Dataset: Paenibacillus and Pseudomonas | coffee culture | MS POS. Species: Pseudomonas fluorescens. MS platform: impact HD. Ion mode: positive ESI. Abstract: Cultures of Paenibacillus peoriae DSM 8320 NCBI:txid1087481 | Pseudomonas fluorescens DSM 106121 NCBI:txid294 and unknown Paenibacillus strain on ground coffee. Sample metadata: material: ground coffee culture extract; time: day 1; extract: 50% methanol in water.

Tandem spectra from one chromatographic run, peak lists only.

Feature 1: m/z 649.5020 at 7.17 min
peaks = [(100.0676, 3), (132.9485, 2), (160.9864, 2), (184.8589, 7), (337.0890, 7), (337.2198, 7), (393.2541, 6), (609.2916, 9), (610.2830, 4), (628.5515, 2), (646.4741, 4), (646.5264, 4), (647.3627, 5), (647.4357, 4), (647.4894, 16), (649.5014, 100)]

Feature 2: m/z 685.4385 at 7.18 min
peaks = [(100.0664, 1), (123.0028, 1), (160.9841, 1), (175.0015, 1), (184.8582, 1), (195.0606, 1), (282.8489, 1), (346.7713, 1), (382.8391, 1), (519.2615, 5), (520.2603, 2), (683.4247, 1), (683.4955, 2), (685.4380, 100)]

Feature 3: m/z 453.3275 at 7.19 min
peaks = [(104.9481, 3), (134.9641, 2), (184.8596, 8), (186.9674, 2), (187.0071, 1), (188.0147, 17), (190.0232, 2), (268.9785, 1), (451.2497, 1), (451.3157, 2), (453.3271, 100)]

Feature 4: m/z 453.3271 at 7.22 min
peaks = [(104.9469, 2), (120.9455, 1), (123.0013, 1), (134.9642, 1), (148.9834, 1), (160.0201, 1), (160.9852, 1), (173.0762, 1), (175.0803, 1), (184.8590, 6), (186.9709, 2), (187.0069, 1), (188.0152, 16), (189.0210, 2), (221.0861, 1), (451.2202, 1), (451.3032, 1), (453.3269, 100)]

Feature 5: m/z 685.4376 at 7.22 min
peaks = [(100.0654, 1), (156.9504, 1), (175.0031, 1), (184.8580, 1), (284.9826, 1), (497.2762, 1), (519.2570, 4), (520.2599, 1), (552.3178, 1), (682.4241, 1), (683.4222, 1), (683.4920, 1), (683.5549, 1), (685.4365, 100)]

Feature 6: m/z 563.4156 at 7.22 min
peaks = [(134.9686, 2), (160.9845, 4), (176.9798, 1), (184.8582, 5), (185.8577, 2), (257.1044, 1), (281.2765, 3), (282.2621, 16), (282.8650, 1), (283.2654, 2), (299.2878, 9), (309.3079, 4), (310.2940, 20), (311.2929, 3), (327.3221, 4), (399.0658, 1), (519.2623, 2), (547.8950, 1), (559.5092, 1), (560.5166, 13), (561.4095, 2), (561.4430, 2), (561.5204, 3), (563.4155, 100)]

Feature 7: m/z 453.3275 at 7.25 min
peaks = [(104.9496, 8), (134.9658, 3), (160.9869, 3), (175.0026, 4), (179.0396, 3), (184.8608, 9), (186.9657, 4), (188.0155, 15), (189.0224, 3), (207.0713, 4), (214.0652, 3), (233.1475, 3), (451.2215, 3), (453.3279, 100)]

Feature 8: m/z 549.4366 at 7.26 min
peaks = [(100.0675, 5), (107.9234, 3), (134.9660, 6), (137.0195, 2), (184.8618, 10), (186.9623, 2), (196.9689, 2), (197.0557, 2), (219.0358, 2), (251.1330, 2), (269.1196, 2), (284.9601, 2), (301.1924, 3), (347.7784, 3), (547.3033, 3), (547.3444, 3), (549.4379, 100)]

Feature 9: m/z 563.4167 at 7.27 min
peaks = [(134.9641, 4), (156.9569, 3), (175.0014, 5), (184.8609, 6), (237.0143, 5), (251.0719, 3), (276.8886, 3), (281.2787, 8), (282.2610, 45), (283.2606, 6), (299.2899, 8), (309.3099, 5), (310.2946, 36), (311.2965, 6), (318.8985, 3), (327.3210, 4), (358.1242, 3), (519.2545, 6), (560.5165, 38), (561.4094, 3), (561.5206, 9), (561.9132, 3), (563.4172, 100)]

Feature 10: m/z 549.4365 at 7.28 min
peaks = [(120.9462, 2), (160.9837, 3), (184.8597, 6), (185.8580, 1), (186.9597, 1), (191.0005, 1), (263.1337, 1), (298.3374, 1), (346.7767, 2), (469.3083, 1), (547.3129, 2), (549.4360, 100)]

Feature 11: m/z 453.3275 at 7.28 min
peaks = [(104.9502, 9), (184.8600, 10), (185.8616, 4), (186.9677, 5), (188.0192, 13), (195.0690, 5), (197.0461, 4), (205.0196, 4), (451.2286, 4), (453.3291, 100)]

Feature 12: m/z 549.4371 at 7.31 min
peaks = [(104.9473, 5), (120.9500, 2), (156.9552, 2), (160.9839, 5), (184.8588, 7), (186.9673, 2), (279.1370, 2), (319.1664, 2), (547.3540, 3), (549.4366, 100)]

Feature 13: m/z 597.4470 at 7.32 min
peaks = [(184.8598, 5), (282.2607, 7), (299.2902, 5), (301.1950, 8), (310.2935, 7), (311.2962, 4), (341.1938, 87), (342.1955, 14), (359.2014, 4), (429.3298, 5), (430.3270, 8), (497.2768, 9), (519.2597, 19), (520.2599, 5), (597.4472, 100)]

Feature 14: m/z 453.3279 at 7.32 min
peaks = [(104.9493, 6), (109.0593, 3), (135.9671, 3), (184.8568, 10), (186.9681, 10), (187.0094, 6), (188.0154, 10), (189.0202, 4), (195.0658, 7), (231.0358, 5), (251.0709, 3), (281.1172, 4), (289.0850, 4), (291.1745, 4), (451.2657, 5), (453.3281, 100)]

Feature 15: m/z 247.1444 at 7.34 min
peaks = [(83.0123, 8), (104.9493, 10), (124.0477, 100), (125.0489, 13), (134.9648, 6), (148.0516, 34), (160.0397, 5), (162.9663, 5), (184.8582, 15), (204.0742, 6)]

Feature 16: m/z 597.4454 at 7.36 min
peaks = [(104.9499, 14), (120.9472, 5), (160.9890, 5), (184.8580, 26), (186.9698, 16), (268.9751, 9), (281.2734, 7), (282.2631, 16), (292.1507, 8), (301.1954, 13), (302.1910, 5), (310.2924, 17), (319.2122, 6), (327.3159, 7), (341.1915, 100), (342.1945, 22), (353.1791, 6), (395.1544, 5), (429.3444, 6), (430.3318, 7), (497.2767, 22), (498.2740, 9), (519.2576, 73), (520.2610, 10), (594.3810, 5), (595.3694, 9), (595.4167, 6), (597.4483, 83)]

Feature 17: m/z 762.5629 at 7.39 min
peaks = [(98.0520, 22), (100.0676, 100), (101.0697, 6), (184.8590, 4), (341.1933, 6), (597.4474, 16), (685.4369, 17), (759.4380, 7)]

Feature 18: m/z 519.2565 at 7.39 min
peaks = [(104.9494, 4), (120.9477, 2), (160.9890, 3), (176.0352, 2), (184.8593, 5), (186.9650, 4), (265.0873, 2), (517.3549, 4), (517.3859, 4), (517.4640, 2), (519.2579, 100)]

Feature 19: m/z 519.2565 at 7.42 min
peaks = [(137.0186, 3), (176.0366, 4), (176.9810, 3), (184.8607, 5), (186.9622, 5), (207.0063, 3), (209.9184, 3), (517.3660, 5), (517.4648, 3), (519.2576, 100)]

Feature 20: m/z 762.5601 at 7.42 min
peaks = [(98.0524, 28), (100.0674, 100), (101.0719, 5), (104.9483, 5), (519.2594, 6), (597.4454, 12), (599.4117, 5), (685.4360, 15)]

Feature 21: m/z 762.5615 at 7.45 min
peaks = [(97.0299, 6), (98.0516, 44), (100.0673, 100), (101.0701, 9), (102.0839, 6), (184.0444, 6), (186.9690, 9), (597.4407, 8), (598.4484, 11), (623.4653, 4), (685.4330, 14), (686.4335, 7), (759.5275, 4)]

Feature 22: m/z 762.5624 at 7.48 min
peaks = [(98.0516, 38), (99.0609, 5), (100.0678, 100), (101.0731, 5), (102.0839, 7), (597.4401, 4), (677.5319, 7), (685.4371, 12), (686.4570, 4)]

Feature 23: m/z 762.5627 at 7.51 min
peaks = [(98.0516, 42), (100.0675, 100), (101.0704, 7), (519.2626, 9), (599.4772, 4), (678.5441, 4), (685.4483, 15)]

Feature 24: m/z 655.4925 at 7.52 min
peaks = [(104.9497, 8), (160.9850, 6), (195.0520, 5), (253.1205, 9), (309.1553, 5), (319.2114, 14), (338.0970, 5), (375.2348, 9), (376.2444, 6), (652.5190, 11), (653.3290, 5), (653.5138, 5), (655.4940, 100)]

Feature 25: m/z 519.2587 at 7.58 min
peaks = [(104.9494, 6), (120.9463, 3), (123.0025, 3), (134.9661, 4), (160.9890, 3), (176.0407, 2), (184.8585, 13), (188.9874, 2), (195.0599, 3), (196.9688, 3), (517.2836, 4), (517.3136, 4), (519.2600, 100)]

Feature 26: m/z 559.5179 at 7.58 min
peaks = [(100.0678, 4), (120.9480, 4), (122.9987, 6), (134.9674, 8), (148.9862, 3), (160.9890, 5), (179.0372, 3), (184.8609, 6), (235.1075, 4), (315.1073, 3), (557.4857, 10), (559.5165, 100)]

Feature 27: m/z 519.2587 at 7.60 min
peaks = [(104.9478, 5), (123.0039, 3), (132.9540, 2), (134.9668, 5), (156.9517, 5), (160.9841, 4), (162.9623, 2), (184.8596, 6), (186.9671, 3), (200.8364, 3), (268.9756, 5), (271.9522, 3), (320.2442, 3), (393.2224, 2), (517.3627, 4), (517.4631, 3), (519.2582, 100)]

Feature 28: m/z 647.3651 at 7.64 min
peaks = [(120.9482, 3), (134.9651, 6), (156.9588, 2), (160.9855, 3), (174.9679, 2), (184.8599, 3), (202.9589, 2), (237.0153, 3), (267.0955, 2), (269.8515, 2), (326.2114, 2), (337.0990, 4), (566.0293, 2), (588.5447, 2), (644.4608, 2), (645.4612, 2), (645.5122, 4), (645.5544, 4), (647.3660, 100)]

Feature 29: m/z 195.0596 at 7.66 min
peaks = [(83.0123, 5), (110.0285, 23), (123.0035, 16), (138.0295, 100), (195.0597, 22)]

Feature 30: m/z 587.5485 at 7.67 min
peaks = [(104.9478, 1), (134.9696, 1), (160.9857, 2), (176.9857, 1), (184.8609, 1), (255.0557, 1), (260.8983, 1), (284.7976, 1), (309.1214, 1), (318.9058, 1), (497.2752, 1), (520.8779, 1), (547.8995, 1), (561.9106, 1), (565.9073, 1), (579.9269, 1), (585.4415, 2), (585.5257, 2), (587.5461, 100)]

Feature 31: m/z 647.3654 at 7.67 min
peaks = [(134.9609, 2), (184.8600, 3), (186.9699, 3), (266.8664, 2), (329.1517, 2), (337.0889, 4), (644.6238, 2), (645.3511, 2), (645.4358, 2), (645.4955, 3), (645.5420, 3), (647.3657, 100)]

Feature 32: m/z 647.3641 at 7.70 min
peaks = [(123.0033, 3), (133.9813, 2), (134.9657, 4), (176.0332, 2), (184.8553, 2), (237.0179, 2), (323.1220, 2), (337.0893, 2), (609.4212, 2), (644.4949, 3), (645.4691, 2), (645.5424, 3), (647.3628, 100)]

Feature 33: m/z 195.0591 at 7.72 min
peaks = [(83.0114, 8), (108.9958, 7), (110.0289, 30), (123.0037, 22), (138.0288, 100), (139.0310, 6), (195.0604, 38)]

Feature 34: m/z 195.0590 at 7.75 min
peaks = [(110.0287, 22), (123.0028, 14), (138.0288, 100), (195.0586, 19)]

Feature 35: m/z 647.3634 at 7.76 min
peaks = [(134.9658, 2), (337.0912, 3), (485.3533, 2), (587.5380, 2), (608.4188, 10), (609.4183, 3), (645.4901, 3), (645.5403, 3), (647.3624, 100)]

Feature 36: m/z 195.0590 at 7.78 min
peaks = [(83.0113, 9), (107.0293, 5), (110.0293, 29), (123.0022, 9), (138.0285, 100), (139.0305, 4), (195.0590, 29)]

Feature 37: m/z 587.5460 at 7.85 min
peaks = [(120.9476, 2), (179.0370, 2), (210.0434, 2), (237.0799, 2), (314.1409, 2), (362.1694, 2), (419.2383, 2), (474.3063, 9), (475.3046, 2), (519.2552, 2), (530.3764, 5), (531.3743, 2), (565.9023, 2), (579.9215, 2), (581.9251, 2), (585.2971, 2), (585.4487, 7), (585.5292, 2), (587.5466, 100)]

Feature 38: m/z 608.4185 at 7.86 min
peaks = [(123.0043, 1), (181.0535, 1), (268.9792, 2), (299.2851, 2), (310.2932, 2), (335.1617, 2), (581.9250, 2), (606.4456, 2), (606.4853, 2), (608.4202, 100)]

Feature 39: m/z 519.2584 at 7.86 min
peaks = [(134.9678, 7), (268.9775, 4), (293.1544, 4), (517.3811, 6), (517.4550, 6), (519.2575, 100)]

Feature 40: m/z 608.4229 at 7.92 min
peaks = [(104.9478, 4), (120.9485, 5), (156.9565, 3), (175.0088, 3), (181.0550, 3), (186.9646, 5), (205.0935, 3), (235.0682, 3), (268.9796, 3), (282.2645, 6), (293.1193, 3), (310.2966, 4), (324.2826, 3), (385.1717, 3), (605.2953, 4), (605.4138, 4), (605.4528, 4), (606.4574, 4), (608.4205, 100)]

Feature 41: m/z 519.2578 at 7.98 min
peaks = [(71.9321, 3), (104.9491, 7), (120.9460, 4), (132.9511, 3), (133.0453, 3), (156.9518, 5), (160.9869, 5), (175.0032, 8), (184.8591, 4), (188.9844, 4), (206.9170, 3), (237.0860, 3), (323.1388, 3), (337.0952, 3), (407.2050, 4), (516.3492, 3), (517.3682, 5), (519.2571, 100)]

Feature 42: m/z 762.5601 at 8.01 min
peaks = [(98.0508, 17), (100.0673, 100), (101.0716, 6), (685.4359, 14)]

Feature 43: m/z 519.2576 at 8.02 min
peaks = [(104.9491, 6), (123.0029, 3), (132.9490, 4), (134.9711, 4), (144.9201, 2), (160.9855, 10), (174.9998, 3), (193.0518, 4), (196.9920, 3), (251.1289, 4), (267.1001, 2), (435.1749, 3), (517.3593, 5), (519.2556, 100)]

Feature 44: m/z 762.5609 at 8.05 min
peaks = [(95.9996, 5), (98.0512, 25), (100.0675, 100), (101.0696, 8), (102.0825, 4), (685.4352, 21)]

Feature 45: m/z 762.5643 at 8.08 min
peaks = [(98.0527, 23), (99.0554, 4), (100.0677, 100), (101.0699, 6), (685.4369, 30)]

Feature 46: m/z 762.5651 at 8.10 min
peaks = [(98.0525, 24), (100.0679, 100), (101.0714, 9), (519.2609, 4), (685.4390, 15)]

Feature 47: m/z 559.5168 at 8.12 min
peaks = [(134.9654, 2), (156.9527, 3), (160.9885, 3), (176.0403, 2), (181.0550, 2), (184.8575, 5), (195.0707, 2), (337.0876, 4), (377.0753, 2), (399.0528, 3), (497.2821, 3), (498.2783, 3), (519.2711, 2), (556.4859, 2), (557.2964, 3), (557.4939, 4), (559.5164, 100)]

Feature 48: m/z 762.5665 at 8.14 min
peaks = [(98.0519, 19), (100.0678, 100), (101.0706, 7), (685.4382, 20), (686.4429, 5)]

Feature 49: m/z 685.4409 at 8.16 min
peaks = [(519.2610, 1), (685.4411, 100)]

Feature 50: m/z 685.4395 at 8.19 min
peaks = [(685.4395, 100)]

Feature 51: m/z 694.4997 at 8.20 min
peaks = [(439.2008, 15), (440.1999, 5), (495.2617, 57), (496.2662, 25), (497.2684, 5), (551.3280, 88), (552.3291, 31), (553.3359, 8), (607.3932, 100), (608.3950, 48), (609.3997, 7), (663.4565, 63), (664.4611, 37), (665.4585, 8)]
